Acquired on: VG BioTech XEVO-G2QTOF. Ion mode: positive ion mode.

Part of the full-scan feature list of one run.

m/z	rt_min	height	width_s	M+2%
737.331	5.06	4.2e2	1	-
112.021	5.07	3.5e2	0	-
567.227	5.07	3.4e2	0	-
110.020	5.08	4.8e2	1	-
567.222	5.09	4.8e2	2	-
551.229	5.09	5.4e2	3	-
169.976	5.09	3.6e2	2	-
112.018	5.10	4.7e2	5	-
509.185	5.10	3.1e2	1	-
533.239	5.10	3.6e2	1	-
130.967	5.10	4.3e2	3	-
169.088	5.10	4.0e2	1	-
567.233	5.11	3.4e2	2	-
169.978	5.11	4.8e2	2	-
130.009	5.12	3.8e2	2	-
254.155	5.13	5.2e2	3	-
237.126	5.13	3.5e2	2	-
130.966	5.14	3.8e2	1	-
158.004	5.15	6.1e2	3	-
237.131	5.15	3.5e2	1	-
130.967	5.16	4.1e2	1	-
365.140	5.16	4.2e2	1	-
169.978	5.17	4.2e2	5	-
112.018	5.18	5.3e2	2	-
365.144	5.19	3.3e2	1	-
186.958	5.20	4.4e2	3	-
302.184	5.23	6.4e2	2	-
170.088	5.23	4.9e2	2	-
277.633	5.23	6.6e2	1	-
1217.594	5.23	3.4e2	1	-
420.186	5.24	3.5e2	2	-
585.239	5.24	3.8e2	3	-
170.090	5.24	8.1e2	2	-
593.269	5.24	3.4e2	1	-
286.630	5.24	3.2e2	1	-
125.060	5.24	3.6e2	1	-
278.135	5.24	4.1e2	1	-
295.646	5.24	3.3e2	1	-
286.640	5.24	3.5e2	2	-
1215.551	5.25	6.4e2	1	-
433.240	5.25	3.2e2	1	-
169.978	5.26	4.7e2	1	-
265.157	5.26	3.4e2	1	-
776.344	5.27	6.7e2	1	-
371.165	5.27	4.2e2	2	-
169.977	5.28	5.2e2	1	-
283.174	5.28	4.8e2	0	-
797.361	5.28	5.3e2	1	-
379.669	5.28	5.0e2	2	-
777.346	5.28	5.5e2	2	-
776.332	5.28	6.1e2	1	-
423.195	5.29	6.5e2	1	-
776.358	5.29	5.7e2	2	-
797.373	5.30	4.1e2	1	-
128.951	5.30	4.3e2	2	-
610.282	5.31	3.6e2	1	-
608.261	5.31	8.3e2	1	-
583.220	5.31	4.4e2	1	-
184.985	5.32	3.3e2	1	-
590.288	5.32	5.4e2	1	-
531.204	5.32	5.1e2	1	-
527.188	5.32	3.5e2	1	-
130.007	5.32	3.3e2	4	-
795.340	5.32	6.3e2	1	-
609.272	5.32	3.6e2	1	-
568.228	5.34	8.6e2	2	-
265.161	5.34	4.9e2	2	-
433.238	5.34	3.4e2	1	-
451.251	5.34	8.0e2	3	-
381.140	5.34	6.7e2	2	-
568.240	5.34	6.3e2	1	-
551.230	5.34	4.5e2	1	-
265.155	5.35	4.0e2	1	-
569.232	5.35	3.6e2	2	-
531.215	5.35	3.6e2	1	-
549.216	5.35	5.9e2	2	-
549.225	5.36	5.9e2	1	-
719.337	5.36	4.1e2	1	-
531.199	5.36	3.9e2	1	-
547.202	5.36	4.9e2	2	-
720.324	5.36	3.9e2	2	-
565.212	5.36	6.5e2	1	-
551.227	5.37	4.8e2	1	-
719.314	5.37	7.8e2	1	-
794.345	5.37	6.2e2	1	-
568.229	5.37	3.4e2	1	-
170.092	5.37	7.7e2	1	-
265.165	5.37	4.0e2	2	-
155.108	5.37	3.4e2	2	-
342.157	5.38	5.6e2	2	-
719.322	5.38	6.8e2	1	-
471.275	5.38	3.6e2	1	-
552.235	5.39	3.2e2	1	-
342.151	5.39	3.8e2	1	-
551.246	5.40	8.1e2	1	-
784.423	5.40	3.7e2	1	-
547.208	5.40	3.3e2	1	-
155.106	5.40	4.5e2	3	-
590.278	5.40	5.3e2	2	-
584.228	5.40	7.4e2	1	-
405.278	5.40	3.7e2	1	-
576.296	5.40	4.1e2	0	-
559.286	5.41	5.4e2	1	-
171.101	5.41	3.8e2	1	-
709.367	5.41	3.2e2	3	-
708.383	5.41	6.6e2	1	-
158.005	5.41	6.1e2	2	-
619.287	5.41	3.4e2	2	-
501.322	5.41	4.7e2	2	-
806.334	5.42	3.4e2	1	-
130.006	5.42	4.9e2	1	-
806.348	5.42	3.7e2	3	-
576.300	5.42	5.4e2	2	-
443.305	5.42	4.7e2	2	-
255.212	5.42	4.2e2	1	-
422.197	5.43	4.7e2	2	-
785.398	5.43	4.3e2	1	-
806.360	5.43	3.6e2	1	-
405.287	5.43	4.0e2	1	-
422.202	5.43	3.5e2	2	-
169.979	5.43	3.9e2	2	-
785.427	5.43	6.1e2	0	-
610.305	5.43	4.7e2	2	-
785.414	5.44	7.0e2	1	-
130.966	5.44	3.6e2	2	-
110.021	5.44	5.1e2	5	-
558.275	5.44	4.5e2	1	-
784.398	5.45	7.7e2	1	-
423.295	5.45	8.5e2	1	-
169.975	5.45	3.7e2	3	-
466.263	5.46	4.7e2	1	-
423.289	5.47	6.2e2	1	-
442.306	5.47	5.5e2	1	-
130.968	5.47	4.1e2	1	-
593.286	5.47	3.6e2	1	-
407.209	5.47	3.4e2	1	-
594.303	5.47	4.2e2	1	-
551.248	5.47	3.2e2	1	-
707.369	5.48	3.8e2	1	-
158.003	5.48	5.4e2	4	-
155.107	5.48	4.4e2	1	-
575.283	5.48	4.3e2	3	-
283.210	5.48	4.2e2	0	-
186.958	5.48	3.5e2	2	-
551.223	5.49	8.6e2	1	-
407.215	5.49	4.8e2	1	-
285.185	5.49	3.8e2	1	-
409.157	5.49	3.4e2	0	-
267.171	5.49	3.3e2	0	-
576.301	5.49	3.3e2	1	-
143.070	5.49	6.5e2	3	-
435.252	5.49	8.0e2	1	-
552.232	5.49	4.2e2	1	-
560.299	5.50	7.7e2	0	-
311.207	5.50	3.8e2	1	-
267.175	5.50	3.4e2	1	-
283.212	5.50	3.3e2	1	-
365.144	5.50	6.0e2	2	-
408.268	5.50	7.7e2	1	-
453.266	5.50	5.7e2	3	-
409.178	5.50	3.5e2	1	-
560.311	5.51	5.4e2	1	-
436.256	5.51	3.8e2	1	-
112.018	5.51	6.3e2	10	-
110.021	5.51	4.3e2	2	-
130.968	5.51	4.2e2	1	-
560.301	5.52	5.2e2	1	-
311.202	5.52	3.8e2	1	-
143.068	5.52	5.0e2	1	-
158.003	5.52	5.7e2	2	-
533.229	5.53	5.8e2	1	-
130.008	5.53	3.4e2	1	-
169.979	5.54	4.4e2	1	-
556.275	5.54	4.5e2	1	-
574.284	5.55	4.5e2	2	-
549.217	5.55	3.2e2	1	-
778.365	5.55	4.9e2	2	-
549.222	5.55	4.8e2	1	-
547.187	5.55	4.8e2	1	-
431.226	5.56	3.1e2	1	-
1204.491	5.56	4.2e2	0	-
171.098	5.56	4.0e2	3	-
1122.488	5.56	5.5e2	1	-
1204.450	5.56	5.4e2	1	-
451.253	5.56	4.0e2	1	-
431.220	5.56	4.3e2	1	-
586.223	5.56	4.1e2	2	-
317.176	5.57	5.2e2	1	-
1205.452	5.57	3.6e2	2	-
618.262	5.57	6.7e2	1	-
151.075	5.57	4.3e2	1	-
299.170	5.57	5.2e2	1	-
1122.535	5.58	5.2e2	1	-
299.165	5.58	8.2e2	3	-
1183.444	5.58	7.9e2	2	-
529.195	5.58	3.7e2	3	-
1086.464	5.58	3.4e2	1	-
431.219	5.58	5.3e2	1	-
487.259	5.58	5.0e2	1	-
505.279	5.58	4.7e2	1	-
